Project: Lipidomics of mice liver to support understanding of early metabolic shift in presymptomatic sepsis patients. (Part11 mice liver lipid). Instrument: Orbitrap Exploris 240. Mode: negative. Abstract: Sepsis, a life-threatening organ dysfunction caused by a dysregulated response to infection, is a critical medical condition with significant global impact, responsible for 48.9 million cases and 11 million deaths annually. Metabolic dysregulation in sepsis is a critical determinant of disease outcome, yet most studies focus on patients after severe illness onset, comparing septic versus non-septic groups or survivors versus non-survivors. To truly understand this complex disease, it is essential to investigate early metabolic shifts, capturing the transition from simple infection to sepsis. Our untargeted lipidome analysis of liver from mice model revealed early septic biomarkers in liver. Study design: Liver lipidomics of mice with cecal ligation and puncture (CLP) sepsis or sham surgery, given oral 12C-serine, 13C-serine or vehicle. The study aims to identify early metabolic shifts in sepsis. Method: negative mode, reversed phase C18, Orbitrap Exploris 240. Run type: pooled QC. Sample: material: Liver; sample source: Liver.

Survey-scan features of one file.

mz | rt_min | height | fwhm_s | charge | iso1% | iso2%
463.114 | 13.84 | 2.8e5 | 3 | - | - | -
1162.154 | 13.84 | 2.7e5 | 6 | - | - | -
1330.202 | 13.84 | 2.4e5 | 12 | - | - | -
508.122 | 13.84 | 2.3e5 | 5 | - | - | -
1103.184 | 13.84 | 2.2e5 | 7 | - | - | -
1321.140 | 13.84 | 2.1e5 | 4 | - | - | -
1102.052 | 13.84 | 2.1e5 | 7 | 1 | 78 | -
1248.219 | 13.85 | 1.3e6 | 4 | 1 | 99 | 77
828.656 | 13.85 | 1.2e6 | 4 | 1 | 65 | 20
1247.218 | 13.85 | 8.5e5 | 5 | - | - | -
1163.216 | 13.85 | 5.5e5 | 4 | 1 | 70 | -
1415.160 | 13.85 | 2.8e5 | 6 | - | - | -
1474.126 | 13.85 | 2.2e5 | 10 | - | - | -
1131.134 | 13.85 | 2.2e5 | 3 | - | - | -
1281.288 | 13.85 | 1.9e5 | 5 | - | - | -
1417.155 | 13.85 | 1.9e5 | 6 | - | - | -
818.628 | 13.86 | 3.8e5 | 3 | 1 | 72 | 56
896.644 | 13.86 | 3.2e5 | 3 | 1 | 63 | -
1279.295 | 13.86 | 3.0e5 | 4 | - | - | -
1473.346 | 13.86 | 2.7e5 | 3 | - | - | -
1476.122 | 13.86 | 2.2e5 | 7 | 1 | 71 | -
1186.181 | 13.88 | 2.8e5 | 3 | - | - | -
1188.174 | 13.88 | 2.2e5 | 5 | - | - | -
680.575 | 13.89 | 1.7e6 | 4 | 1 | 56 | 42
1263.139 | 13.89 | 1.1e6 | 12 | 1 | 107 | 102
707.593 | 13.89 | 7.1e5 | 4 | - | - | -
1303.210 | 13.89 | 3.6e5 | 14 | - | - | -
1354.197 | 13.89 | 2.4e5 | 3 | - | - | -
1313.176 | 13.89 | 2.1e5 | 5 | - | - | -
1206.166 | 13.89 | 1.9e5 | 5 | - | - | -
1355.192 | 13.90 | 3.9e5 | 4 | - | - | -
1329.183 | 13.91 | 6.0e5 | 7 | - | - | -
1039.233 | 13.92 | 1.7e6 | 3 | 1 | 72 | -
1262.285 | 13.92 | 1.3e6 | 5 | - | - | -
1260.286 | 13.92 | 9.9e5 | 6 | 1 | 86 | -
804.105 | 13.92 | 9.4e5 | 5 | 1 | 69 | -
893.156 | 13.92 | 6.2e5 | 5 | - | - | -
1363.287 | 13.92 | 5.4e5 | 5 | - | - | -
227.496 | 13.92 | 5.3e5 | 6 | - | - | -
440.889 | 13.92 | 4.6e5 | 17 | - | - | -
817.178 | 13.92 | 4.6e5 | 3 | - | - | -
1026.251 | 13.93 | 1.8e6 | 3 | 1 | 75 | 44
299.044 | 13.93 | 1.7e6 | 3 | - | - | -
1037.234 | 13.93 | 1.5e6 | 4 | 1 | 99 | -
1249.498 | 13.93 | 1.4e6 | 3 | - | - | -
203.074 | 13.93 | 1.3e6 | 3 | - | - | -
201.071 | 13.93 | 1.2e6 | 4 | - | - | -
1012.201 | 13.93 | 1.2e6 | 6 | 1 | 76 | -
227.493 | 13.93 | 7.0e5 | 5 | - | - | -
894.156 | 13.93 | 7.0e5 | 4 | 1 | 68 | -
288.936 | 13.93 | 6.0e5 | 5 | - | - | -
508.876 | 13.93 | 5.8e5 | 7 | - | - | -
1349.198 | 13.93 | 5.7e5 | 3 | - | - | -
877.211 | 13.93 | 5.5e5 | 3 | 1 | 82 | -
582.880 | 13.93 | 4.1e5 | 9 | - | - | -
311.169 | 13.93 | 4.0e5 | 8 | - | - | -
576.864 | 13.93 | 3.3e5 | 8 | - | - | -
522.084 | 13.94 | 1.3e6 | 3 | - | - | -
935.112 | 13.94 | 7.4e5 | 4 | 1 | 68 | 75
1282.290 | 13.94 | 6.1e5 | 5 | 1 | 125 | -
1325.197 | 13.94 | 6.0e5 | 22 | 1 | 114 | -
644.850 | 13.94 | 3.7e5 | 6 | - | - | -
1102.257 | 13.95 | 1.1e6 | 5 | 1 | 79 | 104
1011.200 | 13.95 | 1.1e6 | 10 | - | - | -
1322.271 | 13.95 | 1.0e6 | 7 | 1 | 62 | -
1101.259 | 13.95 | 9.2e5 | 5 | - | - | -
1362.287 | 13.95 | 5.7e5 | 5 | - | - | -
325.184 | 13.95 | 3.4e5 | 22 | - | - | -
1327.193 | 13.96 | 9.3e5 | 10 | 1 | 100 | -
671.098 | 13.96 | 6.9e5 | 5 | - | - | -
1265.227 | 13.97 | 1.8e6 | 17 | 1 | 101 | -
1163.158 | 13.97 | 5.1e5 | 7 | - | - | -
1353.193 | 13.97 | 4.3e5 | 3 | - | - | -
1279.298 | 13.97 | 3.7e5 | 3 | - | - | -
1208.060 | 13.97 | 3.0e5 | 4 | - | - | -
1304.215 | 13.97 | 2.7e5 | 13 | - | - | -
1183.269 | 13.98 | 1.4e6 | 3 | 1 | 95 | 100
1180.175 | 13.98 | 1.2e6 | 10 | 1 | 59 | -
951.163 | 13.98 | 3.2e5 | 3 | - | - | -
1337.194 | 13.98 | 2.7e5 | 5 | - | - | -
1325.106 | 13.99 | 5.1e5 | 3 | - | - | -
949.164 | 13.99 | 3.4e5 | 5 | - | - | -
1379.222 | 13.99 | 2.6e5 | 9 | - | - | -
1133.134 | 13.99 | 2.3e5 | 5 | - | - | -
491.359 | 13.99 | 2.0e5 | 9 | - | - | -
1288.189 | 13.99 | 1.9e5 | 5 | - | - | -
221.025 | 14.01 | 3.4e5 | 12 | - | - | -
1196.147 | 14.01 | 3.0e5 | 5 | 1 | 88 | -
1305.212 | 14.01 | 2.9e5 | 12 | 1 | 69 | -
377.273 | 14.01 | 2.4e5 | 9 | - | - | -
1336.196 | 14.01 | 2.0e5 | 7 | - | - | -
1195.147 | 14.02 | 2.5e5 | 4 | - | - | -
232.915 | 14.02 | 1.7e5 | 12 | - | - | -
995.078 | 14.03 | 8.2e5 | 7 | 1 | 85 | 84
1114.229 | 14.03 | 6.1e5 | 6 | - | - | -
666.604 | 14.03 | 2.8e5 | 4 | 1 | 48 | -
1319.147 | 14.03 | 2.7e5 | 3 | 1 | 88 | 94
1164.160 | 14.03 | 2.1e5 | 5 | - | - | -
1015.088 | 14.03 | 2.0e5 | 3 | - | - | -
1216.228 | 14.03 | 2.0e5 | 5 | 1 | 114 | 88
